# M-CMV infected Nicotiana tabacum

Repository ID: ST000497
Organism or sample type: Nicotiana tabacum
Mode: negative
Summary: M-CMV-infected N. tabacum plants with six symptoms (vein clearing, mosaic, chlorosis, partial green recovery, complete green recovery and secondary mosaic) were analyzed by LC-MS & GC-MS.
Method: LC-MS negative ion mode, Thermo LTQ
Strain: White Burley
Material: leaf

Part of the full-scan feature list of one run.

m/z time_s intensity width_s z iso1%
795.7 39 1.5e3 2 - -
846.8 39 1.5e3 4 - -
926.7 39 1.4e3 3 - -
629.7 39 1.4e3 4 - -
548.0 39 1.3e3 4 - -
865.7 39 1.3e3 3 - -
493.0 39 1.2e3 5 - -
956.6 39 1.2e3 4 - -
478.9 39 1.2e3 3 - -
482.7 39 3.8e3 3 - -
644.8 39 3.5e3 4 1 42
383.9 39 3.4e3 4 - -
423.0 39 3.3e3 3 - -
522.8 39 3.2e3 3 - -
445.8 39 3.0e3 2 - -
347.0 39 2.9e3 4 - -
484.9 39 2.8e3 3 - -
446.9 39 2.8e3 4 - -
711.8 39 2.6e3 3 - -
462.0 39 2.6e3 5 - -
243.0 39 2.6e3 5 - -
715.8 39 2.5e3 2 - -
428.8 39 2.5e3 4 - -
485.8 39 2.5e3 4 - -
618.1 39 2.4e3 4 - -
797.3 39 2.4e3 3 - -
840.7 39 2.3e3 3 - -
521.8 39 2.3e3 4 - -
738.0 39 2.3e3 3 - -
698.0 39 2.2e3 4 - -
656.8 39 2.0e3 4 - -
844.7 39 2.0e3 3 - -
992.8 39 2.0e3 2 - -
912.4 39 2.0e3 3 - -
858.7 39 1.8e3 4 - -
658.8 39 1.8e3 3 - -
744.5 39 1.7e3 3 - -
627.1 39 1.7e3 3 - -
660.9 39 1.7e3 4 - -
562.3 39 1.7e3 3 - -
734.0 39 1.7e3 5 - -
754.9 39 1.7e3 3 - -
530.9 39 1.7e3 5 - -
545.9 39 1.6e3 4 - -
831.1 39 1.6e3 2 - -
532.0 39 1.5e3 4 - -
829.1 39 1.5e3 4 - -
417.1 39 1.4e3 4 - -
828.2 39 1.2e3 3 - -
520.1 39 1.2e3 5 - -
345.9 40 3.3e3 3 - -
507.9 40 3.3e3 4 - -
694.8 40 3.2e3 2 1 51
548.8 40 3.2e3 4 - -
469.9 40 3.2e3 3 - -
321.0 40 3.2e3 4 - -
994.7 40 3.2e3 3 - -
612.7 40 2.9e3 3 - -
323.1 40 2.8e3 6 - -
470.9 40 2.7e3 3 1 44
510.1 40 2.2e3 4 - -
218.1 40 2.2e3 5 - -
648.7 40 2.2e3 4 - -
492.0 40 2.2e3 2 - -
820.4 40 2.1e3 3 - -
505.9 40 2.0e3 4 - -
692.9 40 1.9e3 4 - -
414.9 40 1.9e3 4 - -
914.4 40 1.7e3 3 - -
979.2 40 1.5e3 3 - -
458.1 40 1.3e3 2 - -
116.2 40 3.7e3 4 - -
317.1 40 3.7e3 4 - -
344.1 40 3.5e3 2 - -
554.2 40 3.4e3 2 - -
559.0 40 3.1e3 4 1 55
540.0 40 3.0e3 4 - -
580.9 40 2.9e3 3 1 51
216.2 40 2.9e3 3 - -
508.9 40 2.8e3 4 - -
542.9 40 2.6e3 4 - -
289.1 40 2.5e3 2 - -
377.1 40 2.3e3 3 - -
533.0 40 2.2e3 3 - -
542.0 40 2.0e3 4 - -
456.8 40 1.9e3 6 - -
419.0 40 1.8e3 2 - -
589.1 40 1.8e3 3 - -
593.0 40 1.8e3 2 - -
896.5 40 1.8e3 3 - -
389.0 40 1.7e3 4 - -
728.4 40 1.7e3 3 - -
580.0 40 1.7e3 4 - -
276.4 40 1.4e3 1 - -
311.1 41 3.6e3 5 - -
336.2 41 3.6e3 2 - -
379.1 41 3.5e3 3 - -
549.9 41 3.3e3 2 1 49
487.0 41 2.7e3 4 - -
588.0 41 2.7e3 4 - -
568.3 41 2.4e3 3 - -
106.1 41 2.2e3 7 - -
281.0 41 2.1e3 4 - -
736.1 41 2.1e3 2 - -
781.8 41 1.8e3 4 - -
573.1 41 1.7e3 1 - -
566.2 41 1.6e3 1 - -
733.1 41 1.1e3 2 - -
579.2 41 9.2e2 5 - -
591.1 41 2.7e3 2 - -
528.0 41 2.5e3 2 1 51
358.2 41 1.7e3 3 - -
590.1 41 1.5e3 3 - -
494.1 41 1.2e3 3 - -
257.2 41 1.0e3 2 - -
156.2 41 8.9e2 5 - -
397.0 41 2.8e3 3 - -
174.2 41 2.0e3 3 - -
170.1 41 1.9e3 9 - -
277.2 41 1.8e3 5 - -
575.0 41 1.0e3 2 - -
433.8 41 6.7e2 5 - -
690.9 41 4.3e2 4 - -
476.0 42 2.2e3 1 - -
514.1 42 1.7e3 2 - -
314.3 42 1.4e3 3 - -
436.1 42 9.4e2 2 - -
475.0 42 8.4e2 2 - -
312.1 42 5.8e2 4 - -
684.0 42 5.2e2 3 - -
504.1 42 5.0e2 2 - -
615.1 42 4.4e2 5 - -
195.1 42 2.8e3 5 - -
207.1 42 2.7e3 4 - -
214.4 42 1.8e3 3 - -
273.1 42 1.3e3 3 - -
498.0 42 7.9e2 2 - -
581.2 42 6.0e2 4 - -
430.1 42 5.8e2 2 - -
480.0 42 4.8e2 3 - -
337.2 43 3.8e3 3 1 25
86.4 43 2.8e3 4 - -
212.1 43 2.3e3 9 - -
482.0 43 8.3e2 4 - -
422.0 43 8.1e2 3 - -
466.8 43 6.2e2 3 - -
424.0 43 5.0e2 4 - -
393.0 44 2.9e3 2 - -
228.1 44 1.3e3 4 - -
580.3 44 9.5e2 4 - -
524.0 44 5.2e2 3 - -
547.3 44 4.5e2 4 - -
353.2 44 3.3e3 3 - -
259.0 44 2.6e3 3 - -
392.1 44 1.9e3 4 - -
282.5 44 1.0e3 2 - -
300.2 44 7.9e2 6 - -
194.1 44 7.5e2 5 - -
549.0 44 7.0e2 3 - -
196.1 44 6.3e2 5 - -
483.2 44 6.1e2 2 - -
535.1 44 5.3e2 4 - -
602.1 44 4.8e2 3 - -
516.0 44 4.3e2 5 - -
258.2 45 9.3e2 5 - -
110.3 45 8.0e2 8 - -
352.1 45 7.3e2 5 - -
240.1 45 6.8e2 5 - -
437.2 45 2.5e3 2 1 41
334.9 45 1.8e3 3 - -
473.2 45 1.5e3 2 - -
241.1 45 1.4e3 6 - -
478.2 45 9.3e2 3 - -
265.0 45 9.0e2 4 - -
462.1 45 7.6e2 2 - -
275.0 46 1.4e3 3 - -
200.3 46 1.2e3 7 - -
360.3 46 9.0e2 3 - -
640.0 46 6.9e2 2 - -
296.2 46 6.8e2 4 - -
340.1 46 5.3e2 3 - -
159.1 46 3.0e3 4 - -
222.1 46 1.5e3 3 - -
345.0 46 9.1e2 5 - -
111.0 47 1.7e3 7 - -
190.3 47 1.5e3 4 - -
220.0 47 1.4e3 4 - -
295.1 47 5.1e2 5 - -
201.0 47 2.8e3 7 - -
144.3 47 2.5e3 3 - -
139.0 47 1.4e3 135 - -
204.1 48 2.3e3 2 - -
422.1 49 1.6e3 4 - -
440.4 49 1.6e3 4 - -
218.2 49 7.9e2 6 - -
530.3 49 7.0e2 3 - -
379.2 49 3.6e3 2 - -
377.2 49 2.1e3 2 - -
418.9 49 1.7e3 2 - -
743.2 49 1.5e3 2 1 71
